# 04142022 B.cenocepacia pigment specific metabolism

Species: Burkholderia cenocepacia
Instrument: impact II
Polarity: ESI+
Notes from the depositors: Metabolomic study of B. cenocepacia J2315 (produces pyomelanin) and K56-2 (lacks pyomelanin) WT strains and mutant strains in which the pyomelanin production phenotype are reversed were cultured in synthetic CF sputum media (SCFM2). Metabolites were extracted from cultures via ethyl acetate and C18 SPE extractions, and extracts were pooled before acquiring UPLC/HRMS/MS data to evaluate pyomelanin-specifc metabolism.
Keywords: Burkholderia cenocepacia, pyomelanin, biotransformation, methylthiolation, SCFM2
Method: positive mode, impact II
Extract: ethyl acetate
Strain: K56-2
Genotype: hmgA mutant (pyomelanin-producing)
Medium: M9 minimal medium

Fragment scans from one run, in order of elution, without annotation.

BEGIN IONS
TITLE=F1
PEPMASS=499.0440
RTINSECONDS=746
499.0444 100
274.0174 62
209.0356 37
385.0316 25
223.0101 25
238.0340 24
336.0410 23
258.9944 19
386.0396 16
224.0173 16
497.0472 14
335.0318 14
449.0461 12
189.0391 11
450.0521 10
434.0276 8
418.9998 8
384.0232 8
225.0268 8
351.0639 8
370.0081 7
369.0012 6
400.0531 6
399.0483 6
350.0587 6
176.0363 6
420.0081 6
349.0479 6
END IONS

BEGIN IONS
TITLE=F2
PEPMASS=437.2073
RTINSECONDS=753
437.2076 100
307.1371 65
297.0638 38
279.0544 28
279.1061 23
195.0120 22
261.0430 22
298.1307 22
204.0177 19
235.0626 17
204.9799 16
222.9913 13
241.0010 13
186.0076 12
149.0230 12
315.0750 12
353.1264 10
253.0737 9
251.0744 9
217.0534 9
409.1836 7
247.0641 7
271.0858 7
335.1165 6
316.1431 6
308.1393 6
270.1023 6
298.0651 5
END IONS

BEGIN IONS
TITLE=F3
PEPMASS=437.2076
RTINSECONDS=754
437.2074 100
307.1381 62
297.0643 35
279.0531 31
261.0424 27
204.0175 23
195.0125 22
298.1322 20
279.1053 16
222.9906 15
235.0640 14
204.9797 14
149.0224 11
253.0739 11
241.0013 11
409.1854 11
271.0849 10
186.0061 10
353.1273 9
315.0739 9
308.1419 8
251.0739 8
217.0526 8
316.1411 7
265.0736 7
270.1008 7
283.0863 6
160.9893 6
END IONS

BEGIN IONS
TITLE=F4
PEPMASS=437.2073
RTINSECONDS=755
437.2076 100
307.1375 67
297.0643 56
195.0128 45
279.0540 39
261.0430 39
204.0171 24
222.9911 23
204.9810 22
279.1058 22
241.0013 20
298.1328 20
186.0072 19
235.0635 19
253.0745 17
217.0535 15
353.1270 15
149.0238 14
271.0868 12
177.0026 12
265.0759 11
315.0737 11
251.0741 10
298.0678 10
316.1429 9
283.0840 9
335.1162 7
308.1387 6
END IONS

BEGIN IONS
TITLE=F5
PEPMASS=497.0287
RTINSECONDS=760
447.0302 100
397.0314 93
445.0348 15
395.0347 12
432.0074 11
396.0278 8
382.0089 7
103.9953 7
416.9832 7
446.0288 6
448.0356 5
326.0322 5
497.0297 5
368.0328 4
381.0003 4
398.0352 4
124.9966 4
324.0112 3
294.0439 3
383.0167 3
354.3073 3
339.0344 3
361.0504 2
433.0158 2
411.0471 2
END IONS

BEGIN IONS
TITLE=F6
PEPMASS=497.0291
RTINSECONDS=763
397.0308 100
447.0296 99
445.0350 15
432.0060 10
395.0358 9
396.0274 8
416.9832 7
103.9953 7
382.0072 6
446.0280 6
124.9961 5
448.0342 5
324.0109 5
326.0322 5
497.0292 5
368.0341 4
398.0351 4
380.9999 3
361.0496 3
294.0409 2
END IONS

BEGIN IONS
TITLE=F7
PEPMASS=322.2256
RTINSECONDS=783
322.2259 100
131.0005 37
285.2407 26
267.1622 20
217.1275 20
303.1838 20
211.2054 20
149.0106 19
95.0848 19
285.1734 19
112.0278 11
226.1322 9
END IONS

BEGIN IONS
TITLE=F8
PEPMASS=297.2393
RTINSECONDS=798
297.2399 100
281.2471 10
109.1007 9
83.0848 7
95.0852 6
81.0690 5
END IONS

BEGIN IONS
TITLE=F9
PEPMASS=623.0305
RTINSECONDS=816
623.0310 100
540.0064 70
477.9898 40
393.9690 35
475.9941 30
574.0735 29
558.0175 28
331.9521 26
115.0866 25
415.9723 20
455.9872 20
413.9750 18
351.9600 18
269.9385 18
END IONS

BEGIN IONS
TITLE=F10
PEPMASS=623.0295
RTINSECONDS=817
623.0317 100
540.0073 67
393.9713 43
477.9885 32
558.0148 29
331.9528 27
475.9943 27
455.9865 21
115.0860 19
351.9593 18
415.9756 17
413.9755 17
574.0762 16
289.9426 16
269.9375 16
287.9489 12
457.9807 9
END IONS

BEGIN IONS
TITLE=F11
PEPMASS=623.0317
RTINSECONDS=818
623.0307 100
540.0062 70
393.9705 46
477.9896 44
455.9876 31
331.9540 28
475.9942 27
415.9719 21
558.0175 21
115.0856 20
413.9771 20
289.9431 19
351.9596 18
291.9396 17
574.0737 16
269.9357 12
END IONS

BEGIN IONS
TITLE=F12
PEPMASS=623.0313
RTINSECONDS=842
623.0321 100
540.0062 83
115.0860 43
393.9704 40
477.9896 40
475.9936 36
558.0150 32
331.9519 26
455.9883 24
413.9760 23
415.9708 22
289.9429 19
269.9357 17
125.9899 14
END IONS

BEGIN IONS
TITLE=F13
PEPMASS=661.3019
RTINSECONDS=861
661.3018 100
455.1344 22
605.2404 13
456.1377 5
606.2441 4
END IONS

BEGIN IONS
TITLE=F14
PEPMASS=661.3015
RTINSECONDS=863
661.3024 100
455.1355 23
605.2396 12
456.1370 4
606.2430 3
END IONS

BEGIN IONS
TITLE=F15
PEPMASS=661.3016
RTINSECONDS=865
661.3024 100
455.1369 25
605.2412 13
456.1396 4
606.2427 3
END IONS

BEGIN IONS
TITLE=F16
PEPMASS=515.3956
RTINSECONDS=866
112.0275 100
350.2570 93
350.7588 43
231.1434 31
515.3954 28
223.0486 28
121.0330 24
131.0010 10
387.2398 9
313.2047 8
331.2162 7
295.1930 7
351.2599 6
85.1010 4
END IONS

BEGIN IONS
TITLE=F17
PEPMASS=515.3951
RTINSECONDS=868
112.0275 100
350.2571 96
350.7592 39
231.1423 30
223.0485 29
515.3951 28
121.0326 18
351.2600 10
387.2395 9
131.0009 8
295.1927 7
313.2030 7
331.2135 4
149.0129 4
END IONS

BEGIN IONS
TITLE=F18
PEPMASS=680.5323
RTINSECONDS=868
353.2659 100
350.2577 44
231.1426 38
515.3958 27
354.2695 23
350.7592 18
515.8974 17
112.0276 8
516.3997 5
351.2610 5
115.0861 3
223.0483 3
387.2418 2
END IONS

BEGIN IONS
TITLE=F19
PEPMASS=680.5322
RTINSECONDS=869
353.2658 100
350.2575 41
231.1428 36
515.3955 29
354.2692 22
515.8974 19
350.7600 16
112.0275 7
516.3992 6
115.0863 4
351.2600 4
387.2400 2
223.0485 2
END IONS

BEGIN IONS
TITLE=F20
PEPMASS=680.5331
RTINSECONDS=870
353.2656 100
350.2579 39
231.1424 34
515.3956 28
354.2694 21
515.8973 16
350.7598 15
112.0274 7
516.3974 6
351.2601 4
115.0865 4
223.0492 3
END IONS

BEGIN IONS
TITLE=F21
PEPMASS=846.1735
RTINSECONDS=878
350.2574 100
350.7591 46
515.3956 45
515.8974 30
351.2607 11
516.3995 11
359.2623 4
516.8987 3
680.5356 2
352.2554 2
681.0362 2
END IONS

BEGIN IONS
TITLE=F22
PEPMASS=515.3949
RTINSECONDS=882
350.2577 100
350.7590 46
515.3963 39
112.0275 38
231.1426 37
223.0485 23
387.2415 14
331.2145 13
131.0014 13
313.2057 10
240.1483 10
351.2609 10
295.1945 9
85.1009 7
149.0105 6
405.2531 5
313.2744 4
95.0852 4
121.0328 4
388.2446 4
109.1010 3
END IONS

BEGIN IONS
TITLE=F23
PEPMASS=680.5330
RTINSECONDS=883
353.2660 100
350.2580 55
515.3961 28
350.7598 23
354.2695 23
515.8978 18
231.1428 9
516.3997 6
351.2610 5
115.0863 2
END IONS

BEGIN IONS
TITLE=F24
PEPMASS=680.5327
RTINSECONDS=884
353.2657 100
350.2577 56
515.3955 28
350.7592 23
354.2691 22
515.8972 17
231.1424 10
516.3978 6
351.2610 6
359.2630 2
115.0859 2
387.2416 2
END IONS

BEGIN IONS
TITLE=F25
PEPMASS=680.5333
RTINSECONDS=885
353.2655 100
350.2574 55
515.3958 26
354.2689 23
350.7590 21
515.8972 16
231.1423 10
516.3989 6
351.2606 5
115.0857 3
387.2418 2
359.2619 2
END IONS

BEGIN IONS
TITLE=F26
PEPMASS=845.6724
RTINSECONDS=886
350.2574 100
515.3956 47
350.7596 43
515.8969 29
351.2611 11
516.3994 10
680.5363 4
359.2633 4
516.9003 3
681.0330 3
359.7647 2
351.7597 2
END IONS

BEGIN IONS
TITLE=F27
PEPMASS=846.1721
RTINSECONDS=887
350.2576 100
515.3955 50
350.7593 43
515.8976 29
516.3981 13
351.2599 9
680.5340 5
516.8979 3
359.2664 3
681.0369 3
517.3940 2
END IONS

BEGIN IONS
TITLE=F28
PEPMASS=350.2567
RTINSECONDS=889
350.2573 100
131.0020 34
313.2742 32
95.0850 28
331.2157 27
239.2357 25
295.1938 22
313.2047 21
335.2937 19
112.0280 19
81.0690 17
149.0119 15
231.1417 13
109.1017 13
314.2769 11
85.1010 10
END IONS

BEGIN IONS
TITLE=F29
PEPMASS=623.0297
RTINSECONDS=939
623.0309 100
540.0063 67
477.9905 46
393.9719 42
115.0866 35
475.9945 28
558.0189 27
413.9774 25
331.9552 24
455.9876 22
415.9708 17
290.9279 15
269.9364 14
621.3077 14
351.9584 14
291.9380 13
289.9438 13
125.9908 13
287.9468 12
END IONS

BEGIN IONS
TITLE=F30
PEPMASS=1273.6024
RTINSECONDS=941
637.3053 100
1273.6019 39
638.3085 33
581.2427 14
639.3114 7
582.2463 4
END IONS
